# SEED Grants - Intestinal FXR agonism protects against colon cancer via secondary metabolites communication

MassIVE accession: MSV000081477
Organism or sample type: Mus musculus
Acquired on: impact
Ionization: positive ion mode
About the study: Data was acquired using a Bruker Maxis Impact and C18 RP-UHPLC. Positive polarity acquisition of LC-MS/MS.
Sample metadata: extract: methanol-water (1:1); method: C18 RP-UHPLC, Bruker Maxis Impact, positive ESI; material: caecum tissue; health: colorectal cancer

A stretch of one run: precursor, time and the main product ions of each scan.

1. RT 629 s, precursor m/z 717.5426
# dominant
717.539
# major
383.330
# minor
335.219 384.334
# trace
105.069 119.084 125.081 147.114 161.131 175.148 176.153 178.121 179.106 181.113 183.113 184.071 233.075 243.217 255.216 257.194 281.197 333.227 336.225 369.352 370.358 385.345 393.379 400.359 405.310 416.326 424.328 591.444 715.533

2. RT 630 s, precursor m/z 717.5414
# dominant
383.330 717.541
# major
335.217
# minor
184.074 384.331 715.523
# trace
93.074 95.085 135.115 148.120 148.147 217.200 243.210 333.207 336.193 358.074 367.357 369.351 405.314 437.303

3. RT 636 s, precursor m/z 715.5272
# dominant
715.526
# minor
333.203
# trace
84.093 93.071 109.102 119.126 121.024 147.110 149.133 157.097 179.176 219.211 224.076 257.221 315.198 330.205 334.206 335.170 335.217 343.159 348.210 348.235 365.327 367.340 368.345 369.353 383.333 384.356 397.209 405.312 406.312 423.315 424.322 439.312 563.482 616.480

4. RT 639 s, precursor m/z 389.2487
# dominant
389.249
# minor
387.245
# trace
159.122 165.152 167.059 227.073 238.985 247.099 282.044 311.045 347.191 371.160

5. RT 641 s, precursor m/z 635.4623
# dominant
267.118 635.465
# minor
233.079 268.120 601.425
# trace
111.118 119.087 133.102 150.138 189.166 249.099 253.099 263.116 265.124 265.270 266.122 369.349 600.461 601.550 602.410 633.329

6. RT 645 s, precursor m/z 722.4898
# dominant
495.264 551.326
# major
496.267 552.328 607.390 663.453
# minor
439.202 608.397 664.459
# trace
440.204 497.269 542.483 553.331 609.400 685.436 719.543

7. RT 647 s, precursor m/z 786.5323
# dominant
184.072
# minor
124.087 185.075
# trace
415.209 783.552 784.527 784.586

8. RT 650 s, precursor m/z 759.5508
# dominant
389.192 757.535 759.556
# major
391.207
# minor
184.070 390.196 392.208
# trace
101.081 135.124 185.074 221.077 251.090 264.270 265.266 369.344 370.343 371.178 393.222 409.273 431.282 449.301 590.492 623.534 671.421 739.534 756.527 757.384

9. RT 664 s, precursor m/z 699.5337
# dominant
699.533
# minor
184.073 317.209
# trace
104.108 161.130 167.053 185.087 207.207 217.195 223.059 299.064 318.208 333.164 334.177 368.335 369.358 406.311 424.321 550.485

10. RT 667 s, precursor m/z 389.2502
# dominant
389.248
# major
387.233
# minor
387.272
# trace
277.171 320.150 354.288 371.145

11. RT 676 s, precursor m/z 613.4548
# dominant
245.115
# minor
246.116 613.458
# trace
247.106

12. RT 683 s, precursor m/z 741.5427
# dominant
373.198 741.540
# major
375.213
# minor
374.199
# trace
95.084 107.092 135.114 147.117 161.130 189.163 215.181 219.212 245.118 257.226 358.227 376.212 394.245 613.472 739.520

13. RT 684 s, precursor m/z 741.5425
# dominant
373.197 741.541
# major
375.216
# minor
374.197 376.229
# trace
93.074 189.162 235.169 244.217 259.227 370.344 409.149 582.885 739.523

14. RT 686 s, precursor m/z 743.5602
# dominant
375.216 743.557
# minor
741.543
# trace
175.156 195.062 196.064 257.230 369.351 373.202 376.221 377.219 524.335

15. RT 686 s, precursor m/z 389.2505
# dominant
389.250
# major
387.233
# minor
387.267
# trace
97.075 149.033 213.110 225.045 265.157 267.002 372.276

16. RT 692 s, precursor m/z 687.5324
# dominant
319.186 687.529
# minor
301.175 320.190
# trace
149.127 161.132 229.197 231.135 302.187 316.070 685.431

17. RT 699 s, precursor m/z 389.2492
# dominant
389.248
# minor
387.234
# trace
96.078 263.056 387.194

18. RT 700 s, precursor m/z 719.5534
# dominant
351.214 719.560
# minor
352.216 369.343
# trace
121.098 147.120 184.071 189.164 225.062 225.109 249.147 295.041 336.252 337.245 352.181 353.212 375.075 502.401 551.333 702.440 717.545

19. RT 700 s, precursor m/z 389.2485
# dominant
389.247
# major
387.231
# trace
146.082 160.095 344.181

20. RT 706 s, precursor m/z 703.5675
# dominant
335.217 703.562
# major
184.073
# minor
336.218
# trace
223.061 299.077 300.061 333.196 355.064 359.029 701.505 701.553

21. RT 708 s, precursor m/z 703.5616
# dominant
335.217 703.562
# major
184.072
# minor
336.222
# trace
299.059 355.070 701.547

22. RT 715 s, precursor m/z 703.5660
# dominant
184.073
# minor
299.057 333.203 701.557 703.569
# trace
167.048 169.036 184.144 185.073 225.036 227.038 303.021 335.220 341.016 355.064 356.077 357.066 359.019 372.103 429.091 646.216

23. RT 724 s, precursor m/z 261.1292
# dominant
261.129
# minor
183.089
# trace
97.079 104.060 122.060 123.071 123.087 129.084 133.072 136.088 147.077 148.084 148.112 153.068 164.108 165.105 178.117 179.106 181.074 184.099 186.062 189.089 190.121 199.151 202.126 203.089 204.125 216.092 232.167 245.140 245.173

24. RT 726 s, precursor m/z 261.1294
# dominant
261.130
# minor
147.079
# trace
101.068 107.050 108.050 127.088 129.075 132.065 138.079 145.071 148.047 149.056 150.064 158.070 161.073 161.106 162.101 173.126 174.080 182.095 184.856 192.050 201.114 204.107 206.119 215.153 216.132 217.168 218.099 219.126 220.135 220.171 242.095 242.141 246.148 249.098
